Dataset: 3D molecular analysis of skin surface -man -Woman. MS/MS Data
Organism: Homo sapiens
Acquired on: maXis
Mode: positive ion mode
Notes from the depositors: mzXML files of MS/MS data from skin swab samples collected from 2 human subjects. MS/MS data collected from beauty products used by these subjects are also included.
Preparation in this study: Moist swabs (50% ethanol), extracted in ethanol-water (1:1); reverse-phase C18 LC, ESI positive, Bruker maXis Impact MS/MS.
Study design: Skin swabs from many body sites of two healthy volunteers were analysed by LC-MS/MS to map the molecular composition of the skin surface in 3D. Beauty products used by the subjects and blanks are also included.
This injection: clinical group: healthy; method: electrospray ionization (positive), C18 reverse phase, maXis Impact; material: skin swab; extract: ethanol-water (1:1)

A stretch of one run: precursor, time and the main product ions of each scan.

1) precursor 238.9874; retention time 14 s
198.941 : 100.0
216.951 : 33.2
212.033 : 32.4
176.012 : 26.6
200.970 : 26.6
208.982 : 24.5
211.055 : 24.1
224.766 : 23.2
84.972 : 22.0
173.125 : 22.0
207.985 : 21.6
205.989 : 21.2
194.023 : 20.8
119.063 : 19.9
195.029 : 19.5
229.029 : 19.5
236.939 : 19.1
106.994 : 18.7

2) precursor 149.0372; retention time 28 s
129.117 : 100.0
98.103 : 63.8
104.059 : 50.5
123.960 : 44.8
147.076 : 44.8
128.075 : 43.8
103.055 : 42.8
131.045 : 40.9
131.127 : 40.0
106.068 : 38.1
132.000 : 38.1
107.048 : 37.1
146.981 : 37.1
112.957 : 34.3
129.981 : 34.3
98.116 : 20.9
145.074 : 19.0

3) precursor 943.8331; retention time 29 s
619.469 : 100.0
730.119 : 98.1
222.077 : 94.3
167.090 : 90.4
797.820 : 90.4
514.534 : 86.6
166.091 : 84.6
314.007 : 82.7
619.628 : 77.0
394.303 : 73.1
572.823 : 73.1
636.582 : 73.1
565.970 : 71.2
774.445 : 69.2
687.072 : 67.3
907.013 : 67.3
527.974 : 63.5
577.921 : 61.5

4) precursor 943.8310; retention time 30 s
716.923 : 100.0
860.098 : 94.9
222.107 : 83.1
659.819 : 71.2
506.162 : 64.4
423.423 : 62.7
654.920 : 61.0
523.061 : 59.3
783.088 : 57.6
782.136 : 55.9
550.780 : 54.2
930.104 : 54.2
533.881 : 52.5
695.183 : 52.5
862.902 : 52.5
704.629 : 47.5
331.392 : 45.8
492.212 : 42.4

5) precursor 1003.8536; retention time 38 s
943.990 : 100.0
944.987 : 77.1
769.528 : 35.5
827.016 : 34.1
588.920 : 31.1
253.150 : 30.4
788.532 : 27.4
921.993 : 25.2
727.297 : 22.2
768.336 : 22.2
787.498 : 22.2
393.690 : 20.7
492.031 : 20.0
874.057 : 20.0
901.040 : 20.0
848.492 : 19.3
817.076 : 17.0
645.106 : 16.3

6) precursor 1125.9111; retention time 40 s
205.098 : 100.0
188.067 : 42.8
788.789 : 41.4
931.026 : 37.9
994.426 : 35.7
220.059 : 31.4
855.067 : 31.4
207.105 : 30.0
209.089 : 30.0
1021.908 : 30.0
206.103 : 29.3
121.155 : 27.9
189.080 : 27.1
203.056 : 27.1
353.094 : 27.1
922.004 : 26.4
177.942 : 25.7
565.941 : 25.7

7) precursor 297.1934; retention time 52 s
258.255 : 100.0
257.248 : 60.3
239.237 : 42.7
117.100 : 39.7
233.977 : 38.9
246.010 : 36.6
160.902 : 35.1
179.137 : 33.6
177.007 : 27.5
241.885 : 27.5
263.237 : 23.7
239.083 : 19.8
257.897 : 16.0
177.028 : 14.5
262.004 : 8.4

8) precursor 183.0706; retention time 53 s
141.961 : 100.0
125.990 : 50.8
165.021 : 36.1
134.051 : 32.2
155.077 : 28.4
157.018 : 28.4
113.962 : 25.7
145.009 : 25.7
165.061 : 24.6
170.057 : 24.6
153.053 : 24.1
180.054 : 21.9
99.970 : 20.8
137.019 : 20.8
139.065 : 19.7
143.954 : 19.7
181.086 : 19.7
181.182 : 19.7

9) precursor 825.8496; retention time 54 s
261.068 : 100.0
263.915 : 93.1
470.953 : 93.1
205.091 : 91.4
227.019 : 91.4
245.895 : 86.3
249.082 : 75.9
227.072 : 74.2
674.883 : 74.2
545.077 : 72.4
621.041 : 67.3
340.890 : 65.5
347.959 : 65.5
357.909 : 65.5
738.041 : 62.1
821.989 : 60.3
694.013 : 56.9
776.480 : 56.9

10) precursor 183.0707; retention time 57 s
141.959 : 100.0
181.086 : 59.9
165.033 : 36.2
131.981 : 31.6
107.952 : 29.4
165.089 : 27.7
143.993 : 27.1
114.960 : 26.6
115.987 : 26.6
97.974 : 26.0
100.935 : 26.0
173.101 : 25.4
139.992 : 24.3
119.050 : 23.7
125.063 : 23.2
132.001 : 23.2
167.000 : 22.6
122.037 : 22.0

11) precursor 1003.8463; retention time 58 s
944.000 : 100.0
769.065 : 43.3
524.263 : 39.6
504.613 : 37.3
249.057 : 34.3
643.974 : 34.3
895.946 : 34.3
415.028 : 32.1
754.459 : 29.1
206.101 : 27.6
255.076 : 26.9
700.587 : 26.1
418.364 : 23.9
841.544 : 23.9
463.021 : 21.6
808.487 : 21.6
913.769 : 17.9
773.963 : 16.4

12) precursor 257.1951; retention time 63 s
93.069 : 100.0
211.132 : 96.1
255.229 : 94.1
166.928 : 90.2
229.994 : 90.2
149.134 : 88.2
97.041 : 84.3
113.022 : 82.3
255.092 : 72.5
179.179 : 45.1
167.834 : 39.2
110.076 : 25.5
215.065 : 25.5

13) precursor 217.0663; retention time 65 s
194.004 : 100.0
196.124 : 82.9
100.994 : 64.3
215.118 : 60.0
215.162 : 58.6
215.202 : 40.0
194.786 : 32.9
175.996 : 18.6

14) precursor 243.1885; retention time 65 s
229.116 : 100.0
207.137 : 52.5
209.193 : 47.5
181.193 : 44.4
241.149 : 44.4
224.107 : 43.4
108.978 : 42.4
202.961 : 41.4
179.064 : 39.4
183.107 : 39.4
227.129 : 38.4
141.091 : 36.4
205.057 : 35.4
215.200 : 34.4
225.184 : 33.3
241.121 : 27.3
223.063 : 18.2
236.743 : 6.1

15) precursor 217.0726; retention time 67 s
158.090 : 100.0
115.027 : 93.6
149.129 : 87.2
151.109 : 85.1
127.082 : 55.3
201.106 : 48.9
141.967 : 10.6

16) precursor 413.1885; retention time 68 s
411.345 : 100.0
361.086 : 87.2
264.967 : 85.5
182.979 : 83.6
323.018 : 83.6
137.131 : 81.8
240.954 : 81.8
139.985 : 80.0
250.025 : 76.3
411.101 : 76.3
109.961 : 70.9
411.173 : 67.3
147.063 : 60.0
322.014 : 60.0
161.992 : 50.9
395.102 : 49.1
397.237 : 40.0

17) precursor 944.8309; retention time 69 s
853.410 : 100.0
508.560 : 96.1
700.898 : 92.2
699.023 : 86.3
855.306 : 78.5
571.090 : 76.5
384.930 : 70.6
553.037 : 70.6
566.945 : 68.7
423.910 : 64.7
455.026 : 62.8
813.025 : 62.8
334.955 : 60.8
439.145 : 60.8
386.352 : 53.0
796.775 : 53.0
794.944 : 49.0
341.912 : 47.1

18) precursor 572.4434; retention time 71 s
526.505 : 100.0
143.120 : 68.1
478.511 : 54.2
189.081 : 47.9
516.572 : 46.8
366.998 : 44.7
397.920 : 40.4
509.117 : 39.4
300.948 : 38.3
483.929 : 38.3
323.190 : 37.2
127.985 : 34.0
417.131 : 34.0
116.917 : 31.9
413.295 : 31.9
319.849 : 29.8
414.283 : 28.7
426.664 : 6.4

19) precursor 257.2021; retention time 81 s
128.896 : 100.0
123.115 : 84.0
217.148 : 84.0
170.976 : 80.0
174.011 : 80.0
175.050 : 80.0
219.202 : 80.0
239.206 : 70.0
238.219 : 64.0
138.962 : 62.0
154.994 : 62.0
237.044 : 62.0
239.150 : 56.0
246.235 : 10.0

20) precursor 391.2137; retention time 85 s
149.022 : 100.0
228.129 : 54.5
135.123 : 49.5
339.960 : 49.5
270.032 : 44.4
189.865 : 41.4
329.030 : 39.4
167.031 : 38.4
102.057 : 36.4
279.170 : 36.4
259.142 : 34.4
258.108 : 31.3
327.105 : 31.3
338.194 : 31.3
365.049 : 31.3
197.227 : 30.3
311.167 : 29.3
133.821 : 6.1

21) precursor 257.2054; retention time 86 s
239.027 : 100.0
183.928 : 85.3
201.925 : 85.3
93.064 : 83.6
216.996 : 80.3
153.137 : 78.7
166.979 : 78.7
237.121 : 75.4
117.093 : 72.1
167.069 : 72.1
221.040 : 72.1
96.906 : 67.2
174.994 : 67.2
223.045 : 67.2
135.123 : 65.6
239.144 : 65.6
176.932 : 64.0
181.038 : 64.0

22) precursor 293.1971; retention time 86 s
160.132 : 100.0
161.139 : 45.1
207.039 : 33.1
236.006 : 33.1
119.868 : 29.3
273.224 : 26.3
274.234 : 26.3
247.110 : 21.1
182.081 : 20.3
146.870 : 15.8
166.091 : 12.8

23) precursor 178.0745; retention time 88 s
131.003 : 100.0
159.024 : 61.2
158.127 : 53.1
159.130 : 51.0
132.004 : 50.0
114.973 : 46.9
98.984 : 44.9
105.068 : 41.8
143.992 : 39.8
158.963 : 39.8
176.131 : 39.8
137.059 : 38.8
141.962 : 38.8
130.123 : 32.6
137.962 : 30.6
128.140 : 19.4

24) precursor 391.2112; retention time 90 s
149.025 : 100.0
135.113 : 59.1
284.154 : 47.3
350.097 : 47.3
93.968 : 46.2
210.031 : 39.8
213.007 : 34.4
389.025 : 32.3
334.344 : 30.1
260.101 : 21.5
278.018 : 18.3
116.139 : 5.4

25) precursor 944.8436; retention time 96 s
710.781 : 100.0
448.735 : 96.3
575.894 : 81.8
597.008 : 76.3
473.144 : 74.5
827.320 : 70.9
679.818 : 63.6
861.843 : 63.6
623.900 : 58.2
899.577 : 52.7
635.557 : 50.9
626.891 : 45.4
853.944 : 45.4
905.066 : 43.6
927.780 : 36.4
936.615 : 36.4
941.555 : 21.8
248.225 : 9.1

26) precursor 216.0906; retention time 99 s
182.979 : 100.0
144.980 : 80.0
183.109 : 76.4
168.919 : 70.9
173.115 : 69.1
199.143 : 69.1
131.004 : 67.3
193.004 : 63.6
169.134 : 60.0
156.151 : 58.2
199.087 : 43.6
93.048 : 23.6

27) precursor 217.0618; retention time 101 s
183.104 : 100.0
157.083 : 69.8
192.998 : 52.8
198.950 : 47.2
155.021 : 9.4

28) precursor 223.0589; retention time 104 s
182.966 : 100.0
141.963 : 82.9
178.947 : 72.3
189.139 : 61.7
166.155 : 55.3
207.103 : 55.3
184.970 : 54.2
181.976 : 53.2
195.075 : 50.0
179.952 : 46.8
181.081 : 46.8
184.020 : 44.7
206.982 : 44.7
221.182 : 43.6
207.033 : 42.5
109.040 : 40.4
202.984 : 38.3
155.163 : 36.2

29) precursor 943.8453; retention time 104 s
734.448 : 100.0
773.813 : 97.8
506.838 : 90.9
812.696 : 90.9
356.934 : 77.3
654.986 : 75.0
761.835 : 72.7
894.666 : 72.7
666.044 : 65.9
815.848 : 61.4
943.859 : 61.4
757.836 : 59.1
448.014 : 56.8
763.709 : 54.5
753.410 : 40.9
378.948 : 38.6
927.986 : 34.1
795.247 : 25.0

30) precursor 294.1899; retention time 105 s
160.132 : 100.0
261.228 : 64.3
187.108 : 60.7
177.014 : 58.3
179.152 : 57.2
124.055 : 54.8
235.093 : 53.6
276.960 : 53.6
167.090 : 52.4
275.898 : 52.4
292.089 : 52.4
183.087 : 51.2
146.065 : 48.8
199.174 : 47.6
226.114 : 47.6
102.095 : 46.5
136.073 : 46.5
166.083 : 44.1

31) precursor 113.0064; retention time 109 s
96.034 : 100.0

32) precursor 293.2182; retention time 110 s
139.041 : 100.0
140.046 : 88.9
160.136 : 65.7
130.065 : 49.1
205.099 : 46.3
291.158 : 45.4
160.168 : 42.6
253.103 : 42.6
259.180 : 41.7
115.061 : 40.7
145.057 : 40.7
278.097 : 40.7
182.079 : 38.9
291.093 : 38.9
120.088 : 38.0
161.064 : 38.0
278.120 : 38.0
119.087 : 36.1

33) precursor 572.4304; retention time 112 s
526.504 : 100.0
511.328 : 37.8
359.061 : 33.3
223.092 : 32.6
527.028 : 28.9
404.185 : 28.1
530.148 : 28.1
499.005 : 25.2
554.110 : 25.2
409.806 : 24.4
304.008 : 23.7
433.159 : 19.3
570.115 : 18.5
300.913 : 13.3
412.082 : 13.3
204.052 : 7.4
397.292 : 5.2
148.986 : 4.4

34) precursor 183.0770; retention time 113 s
139.966 : 100.0
141.963 : 96.2
115.961 : 90.4
143.959 : 84.6
152.052 : 84.6
165.056 : 84.6
142.093 : 78.9
142.026 : 76.9
112.030 : 75.0
97.973 : 53.8
97.066 : 25.0

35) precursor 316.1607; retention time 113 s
301.055 : 100.0
216.138 : 86.4
258.943 : 86.4
159.064 : 81.3
186.920 : 79.7
298.203 : 79.7
145.933 : 76.3
219.144 : 76.3
188.062 : 71.2
124.128 : 69.5
225.994 : 69.5
118.069 : 67.8
223.092 : 67.8
212.980 : 59.3
255.054 : 57.6
233.944 : 52.5
270.120 : 50.8
266.134 : 49.1

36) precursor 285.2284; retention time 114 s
257.245 : 100.0
225.227 : 64.4
160.968 : 54.8
243.227 : 53.9
89.004 : 51.9
156.069 : 48.1
247.235 : 48.1
219.109 : 44.2
253.080 : 44.2
226.973 : 43.3
283.160 : 43.3
93.062 : 42.3
164.987 : 39.4
169.015 : 39.4
201.185 : 39.4
155.078 : 37.5
135.053 : 36.5
243.066 : 36.5

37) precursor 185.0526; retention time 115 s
183.103 : 100.0
141.963 : 50.8
128.993 : 46.8
100.934 : 42.8
147.952 : 42.8
112.026 : 41.3
141.020 : 41.3
149.095 : 40.5
123.058 : 39.7
143.997 : 38.9
183.073 : 38.9
158.956 : 38.1
178.990 : 38.1
169.092 : 36.5
110.073 : 34.1
165.089 : 31.0
159.973 : 30.2
111.042 : 29.4

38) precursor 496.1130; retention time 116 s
347.125 : 100.0
287.201 : 51.0
297.231 : 51.0
360.930 : 50.0
405.090 : 47.9
287.093 : 46.9
400.994 : 45.8
435.079 : 45.8
347.151 : 44.8
373.047 : 44.8
266.004 : 43.8
403.229 : 42.7
379.087 : 40.6
170.059 : 38.5
409.182 : 38.5
277.089 : 37.5
267.926 : 32.3
432.986 : 31.2

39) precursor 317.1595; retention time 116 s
300.182 : 100.0
299.145 : 56.3
306.229 : 53.6
273.147 : 51.8
225.880 : 45.5
227.024 : 44.6
105.033 : 42.7
227.000 : 42.7
309.060 : 39.1
221.072 : 37.3
305.151 : 37.3
137.066 : 34.5
315.217 : 33.6
223.089 : 32.7
301.076 : 32.7
231.064 : 31.8
302.144 : 30.9
315.182 : 24.5

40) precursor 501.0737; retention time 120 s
231.951 : 100.0
439.988 : 90.0
289.090 : 88.0
441.274 : 74.0
309.106 : 70.0
486.590 : 70.0
441.304 : 62.0
412.922 : 58.0
498.120 : 56.0
295.192 : 18.0

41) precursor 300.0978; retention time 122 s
137.061 : 100.0
209.057 : 56.0
188.116 : 50.4
181.097 : 47.2
81.909 : 45.6
225.088 : 44.8
122.035 : 41.6
239.036 : 40.8
298.120 : 36.8
176.160 : 36.0
178.176 : 35.2
208.126 : 35.2
255.022 : 34.4
273.105 : 34.4
233.083 : 33.6
267.135 : 33.6
240.241 : 29.6
257.256 : 29.6

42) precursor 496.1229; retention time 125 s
185.077 : 100.0
383.069 : 46.3
125.059 : 45.5
303.009 : 45.5
239.067 : 39.7
209.077 : 38.0
329.131 : 37.2
484.104 : 37.2
405.162 : 36.4
403.961 : 35.5
317.128 : 34.7
494.259 : 34.7
110.977 : 33.1
179.059 : 33.1
225.112 : 33.1
403.161 : 33.1
198.089 : 32.2
285.124 : 32.2

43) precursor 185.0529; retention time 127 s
183.065 : 100.0
128.966 : 93.2
111.109 : 89.8
97.972 : 83.1
137.101 : 83.1
141.922 : 83.1
99.952 : 79.6
141.957 : 78.0
125.064 : 74.6
170.059 : 74.6
183.108 : 74.6
127.039 : 69.5
155.041 : 67.8
153.057 : 66.1
154.064 : 64.4
169.090 : 61.0
78.026 : 55.9
138.098 : 54.2

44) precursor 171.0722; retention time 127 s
149.015 : 100.0
133.035 : 86.4
169.053 : 77.2
132.006 : 74.2
153.058 : 71.2
162.989 : 69.7
141.060 : 65.1
151.961 : 65.1
146.996 : 57.6
151.075 : 57.6
127.068 : 54.5

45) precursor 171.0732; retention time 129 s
169.052 : 100.0
161.101 : 69.7
139.998 : 62.9
126.043 : 57.3
153.095 : 57.3
152.101 : 47.2
151.077 : 46.1
153.131 : 46.1
151.033 : 44.9
149.971 : 39.3
169.090 : 39.3
128.071 : 38.2
150.076 : 31.5

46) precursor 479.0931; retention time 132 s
182.065 : 100.0
311.110 : 77.8
185.086 : 63.1
281.100 : 59.7
299.105 : 48.3
152.050 : 44.3
178.936 : 44.3
333.005 : 42.3
247.078 : 38.3
178.067 : 35.6
209.084 : 35.6
227.084 : 34.9
263.087 : 34.9
314.140 : 34.9
477.248 : 34.9
477.196 : 32.9
305.102 : 29.5
229.104 : 28.9

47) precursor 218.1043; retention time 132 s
200.131 : 100.0
197.067 : 47.1
82.963 : 41.3
210.031 : 41.3
216.135 : 39.7
184.106 : 38.0
218.108 : 35.5
123.117 : 34.7
131.997 : 31.4
201.125 : 31.4
201.187 : 30.6
125.991 : 29.8
181.086 : 28.1
107.867 : 19.8
93.073 : 14.1
145.878 : 11.6
202.109 : 11.6
182.205 : 6.6

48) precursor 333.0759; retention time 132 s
167.072 : 100.0
137.061 : 48.3
180.056 : 32.2
185.082 : 32.2
293.212 : 30.6
273.210 : 30.0
172.955 : 28.3
245.076 : 27.8
125.101 : 27.2
191.101 : 26.7
241.006 : 25.6
288.119 : 25.6
116.096 : 25.0
271.095 : 23.9
313.088 : 23.9
233.064 : 23.3
303.130 : 23.3
193.112 : 22.8

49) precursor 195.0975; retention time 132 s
193.087 : 100.0
174.992 : 55.9
154.989 : 52.9
123.088 : 51.0
161.099 : 51.0
173.927 : 47.1
193.192 : 43.1
195.101 : 42.2
123.896 : 39.2
174.087 : 39.2
147.116 : 38.2
193.054 : 38.2
88.023 : 36.3
166.997 : 36.3
133.087 : 35.3
116.973 : 33.3
89.045 : 28.4
133.947 : 26.5

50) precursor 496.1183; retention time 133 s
185.086 : 100.0
281.104 : 81.4
227.091 : 59.3
153.058 : 55.2
112.959 : 37.2
347.127 : 37.2
237.059 : 35.9
299.109 : 35.9
344.156 : 35.9
225.073 : 35.2
405.134 : 35.2
125.064 : 34.5
197.079 : 34.5
267.164 : 34.5
133.057 : 33.8
239.088 : 33.8
315.093 : 33.8
138.062 : 32.4

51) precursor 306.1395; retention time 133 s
137.065 : 100.0
224.158 : 94.5
273.200 : 75.8
270.176 : 62.6
242.101 : 61.5
288.194 : 57.1
179.083 : 56.1
226.152 : 53.9
185.077 : 51.7
195.130 : 50.5
217.104 : 50.5
272.878 : 49.4
296.161 : 49.4
185.086 : 48.3
269.067 : 48.3
107.085 : 47.2
147.123 : 47.2
291.062 : 47.2

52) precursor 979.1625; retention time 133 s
501.157 : 100.0
502.165 : 35.8
393.059 : 35.2
706.070 : 32.7
921.999 : 32.1
301.096 : 29.6
482.043 : 28.9
757.211 : 28.9
358.993 : 28.3
500.201 : 28.3
507.129 : 28.3
922.174 : 27.7
347.131 : 25.1
317.110 : 24.5
818.317 : 24.5
401.999 : 23.3
498.173 : 23.3
976.184 : 23.3

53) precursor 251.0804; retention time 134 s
232.075 : 100.0
149.070 : 88.9
217.040 : 82.0
221.093 : 82.0
229.026 : 79.2
125.101 : 77.8
173.101 : 76.4
234.102 : 76.4
219.059 : 75.0
174.976 : 72.2
169.064 : 69.4
245.052 : 68.0
163.154 : 63.9
235.132 : 63.9
133.113 : 62.5
192.123 : 62.5
207.073 : 62.5
163.106 : 59.7

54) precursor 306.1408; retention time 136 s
259.061 : 100.0
252.158 : 72.5
149.135 : 71.4
171.143 : 64.3
268.073 : 60.2
213.157 : 59.2
122.039 : 53.1
138.063 : 52.1
153.060 : 52.1
197.123 : 52.1
249.000 : 52.1
99.047 : 50.0
198.069 : 47.9
265.008 : 47.9
195.135 : 45.9
206.999 : 45.9
209.097 : 44.9
254.104 : 44.9

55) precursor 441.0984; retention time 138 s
310.661 : 100.0
405.049 : 100.0
205.014 : 96.2
243.131 : 94.3
283.151 : 92.3
401.285 : 86.6
212.055 : 82.7
154.061 : 80.7
253.128 : 78.9
225.079 : 76.9
393.181 : 76.9
240.108 : 57.7
284.076 : 57.7
223.086 : 51.9
251.121 : 51.9
275.101 : 48.1
383.100 : 32.7
307.142 : 28.8

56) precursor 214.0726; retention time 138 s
167.075 : 100.0
126.103 : 96.7
195.092 : 91.8
163.079 : 86.9
195.135 : 83.6
121.063 : 77.1
105.072 : 73.8
170.059 : 72.1
140.985 : 70.5
196.124 : 70.5
204.780 : 68.8
197.079 : 67.2
142.986 : 63.9
198.119 : 63.9
112.114 : 60.6
138.962 : 60.6
153.122 : 60.6
168.105 : 52.4

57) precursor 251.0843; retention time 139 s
207.082 : 100.0
234.120 : 100.0
233.140 : 91.4
186.026 : 81.1
227.189 : 81.1
134.954 : 75.8
125.095 : 72.4
215.118 : 69.0
249.129 : 69.0
147.048 : 62.0
190.049 : 62.0
193.990 : 55.2
208.100 : 50.0
249.182 : 48.3
245.810 : 8.6

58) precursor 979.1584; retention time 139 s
501.159 : 100.0
611.199 : 24.1
286.005 : 22.8
411.112 : 21.1
502.138 : 20.6
317.114 : 18.4
609.061 : 18.4
318.093 : 17.5
725.624 : 17.5
260.097 : 17.1
164.180 : 16.7
371.821 : 15.8
474.123 : 15.8
741.157 : 15.8
404.153 : 14.9
503.146 : 14.9
404.037 : 14.5
922.041 : 14.5

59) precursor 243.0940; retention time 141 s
197.131 : 100.0
241.144 : 30.2
132.103 : 24.2
225.154 : 14.4
151.087 : 12.1
192.018 : 11.9
129.073 : 11.2
190.136 : 11.2
205.062 : 11.0
133.106 : 10.1
186.126 : 10.1
205.186 : 9.9
207.145 : 9.7
159.974 : 9.6
203.046 : 9.6
229.086 : 9.6
129.087 : 9.2
207.076 : 9.2

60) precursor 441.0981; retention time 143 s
424.730 : 100.0
375.152 : 95.1
181.054 : 93.5
234.132 : 86.9
304.098 : 86.9
394.105 : 86.9
195.150 : 85.2
241.099 : 82.0
397.137 : 82.0
427.219 : 80.3
414.075 : 78.7
185.086 : 77.1
420.201 : 75.4
271.056 : 73.7
315.097 : 72.1
438.744 : 72.1
176.107 : 70.5
394.733 : 70.5

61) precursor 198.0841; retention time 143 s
155.076 : 100.0
120.073 : 47.1
122.077 : 40.5
127.077 : 38.8
140.051 : 38.0
183.141 : 38.0
123.049 : 37.2
181.081 : 36.4
120.023 : 34.7
153.092 : 33.9
154.123 : 33.1
154.967 : 33.1
182.982 : 32.2
125.030 : 31.4
196.116 : 27.3
175.803 : 24.0
158.012 : 19.8
88.897 : 12.4

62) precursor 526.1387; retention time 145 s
294.118 : 100.0
298.137 : 85.0
313.167 : 85.0
414.104 : 83.3
195.103 : 81.7
284.150 : 80.0
499.098 : 80.0
447.134 : 78.3
267.132 : 76.7
307.118 : 76.7
240.114 : 73.3
497.676 : 73.3
198.032 : 70.0
317.163 : 68.3
164.992 : 66.7
283.153 : 66.7
457.091 : 66.7
270.070 : 65.0

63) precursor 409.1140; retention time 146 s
373.281 : 100.0
225.115 : 94.4
238.114 : 81.7
244.950 : 81.7
315.203 : 76.0
407.340 : 71.8
277.125 : 70.4
407.055 : 70.4
381.703 : 64.8
407.159 : 63.4
217.131 : 62.0
229.116 : 62.0
174.900 : 60.6
349.215 : 60.6
238.956 : 56.3
265.235 : 56.3
359.272 : 56.3
392.211 : 56.3

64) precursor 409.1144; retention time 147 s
362.085 : 100.0
253.014 : 94.3
219.068 : 90.6
183.144 : 86.8
350.037 : 84.9
352.129 : 83.0
371.196 : 83.0
132.086 : 81.1
407.155 : 77.4
225.106 : 75.5
336.089 : 71.7
294.058 : 67.9
305.158 : 67.9
132.107 : 64.2
292.150 : 64.2
391.144 : 64.2
171.998 : 62.3
241.136 : 58.5

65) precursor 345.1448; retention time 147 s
285.074 : 100.0
127.122 : 98.2
326.166 : 98.2
177.136 : 91.1
279.170 : 89.3
137.066 : 83.9
99.089 : 82.1
182.057 : 82.1
209.054 : 82.1
300.199 : 80.3
293.090 : 78.6
328.186 : 75.0
343.164 : 75.0
93.983 : 73.2
289.178 : 73.2
311.181 : 71.4
97.992 : 69.6
239.230 : 69.6

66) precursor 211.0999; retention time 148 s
169.126 : 100.0
121.072 : 34.3
209.077 : 27.4
162.048 : 26.9
153.090 : 25.7
211.096 : 25.7
211.102 : 25.7
108.084 : 24.6
159.079 : 24.6
99.053 : 22.3
195.128 : 22.3
127.073 : 21.7
95.052 : 20.6
193.131 : 20.6
122.037 : 18.9
113.962 : 17.1
193.081 : 16.6
192.985 : 2.9

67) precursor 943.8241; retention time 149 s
165.056 : 100.0
374.162 : 96.3
433.109 : 90.8
794.270 : 90.8
428.042 : 83.3
722.169 : 81.5
418.213 : 79.6
739.711 : 77.8
271.092 : 75.9
413.173 : 75.9
469.165 : 75.9
410.173 : 74.1
917.411 : 72.2
331.163 : 70.4
221.093 : 68.5
477.970 : 68.5
506.994 : 68.5
549.145 : 68.5

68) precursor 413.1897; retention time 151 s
410.184 : 100.0
411.200 : 52.9
411.467 : 43.4
145.014 : 39.0
182.229 : 38.2
193.070 : 38.2
290.078 : 36.8
166.065 : 36.0
181.089 : 36.0
255.120 : 36.0
137.063 : 35.3
254.164 : 35.3
266.088 : 34.6
315.199 : 33.8
411.241 : 33.8
274.082 : 32.3
371.668 : 32.3
406.717 : 32.3

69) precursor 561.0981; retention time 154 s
164.045 : 100.0
227.066 : 88.5
441.103 : 83.6
289.043 : 82.0
367.090 : 82.0
481.153 : 80.3
511.936 : 78.7
129.070 : 77.1
189.021 : 75.4
371.066 : 75.4
469.162 : 75.4
558.306 : 75.4
171.114 : 73.8
546.197 : 73.8
181.054 : 72.1
265.122 : 72.1
281.139 : 68.9
283.155 : 67.2

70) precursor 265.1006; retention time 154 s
131.092 : 100.0
251.092 : 81.8
253.033 : 68.2
199.011 : 67.0
236.073 : 63.6
141.077 : 62.5
219.136 : 62.5
170.067 : 61.3
111.028 : 60.2
193.090 : 56.8
136.050 : 55.7
150.091 : 54.5
217.119 : 54.5
249.154 : 54.5
129.070 : 53.4
219.938 : 53.4
252.087 : 53.4
91.059 : 52.3

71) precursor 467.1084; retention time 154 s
279.140 : 100.0
182.170 : 93.6
426.208 : 85.7
132.113 : 80.9
397.146 : 79.4
285.091 : 77.8
424.915 : 76.2
123.047 : 74.6
295.145 : 74.6
143.055 : 73.0
360.802 : 73.0
451.277 : 71.4
167.046 : 69.9
363.112 : 66.6
418.209 : 66.6
235.001 : 65.0
237.853 : 65.0
281.046 : 65.0

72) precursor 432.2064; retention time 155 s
415.248 : 100.0
111.088 : 63.5
288.191 : 60.4
189.125 : 57.3
283.155 : 55.2
189.997 : 54.2
409.162 : 54.2
264.086 : 53.1
414.076 : 52.1
429.199 : 52.1
291.063 : 51.1
238.203 : 49.0
253.062 : 47.9
373.158 : 47.9
430.191 : 47.9
167.072 : 45.9
211.149 : 45.9
328.929 : 45.9

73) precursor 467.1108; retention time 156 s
281.132 : 100.0
342.078 : 88.7
187.116 : 82.3
258.150 : 82.3
139.054 : 74.2
123.080 : 72.6
307.157 : 72.6
110.073 : 71.0
347.139 : 71.0
351.077 : 69.4
356.145 : 69.4
447.278 : 69.4
170.909 : 62.9
199.090 : 62.9
465.289 : 61.3
449.174 : 58.1
452.229 : 56.5
450.233 : 54.8

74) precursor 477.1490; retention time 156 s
459.312 : 100.0
293.141 : 95.0
180.083 : 91.6
281.146 : 86.7
419.122 : 86.7
107.063 : 75.0
374.305 : 75.0
235.099 : 73.3
459.257 : 73.3
229.126 : 71.7
235.032 : 71.7
123.042 : 70.0
181.052 : 70.0
309.043 : 70.0
313.140 : 70.0
336.206 : 70.0
153.097 : 68.3
140.015 : 66.6
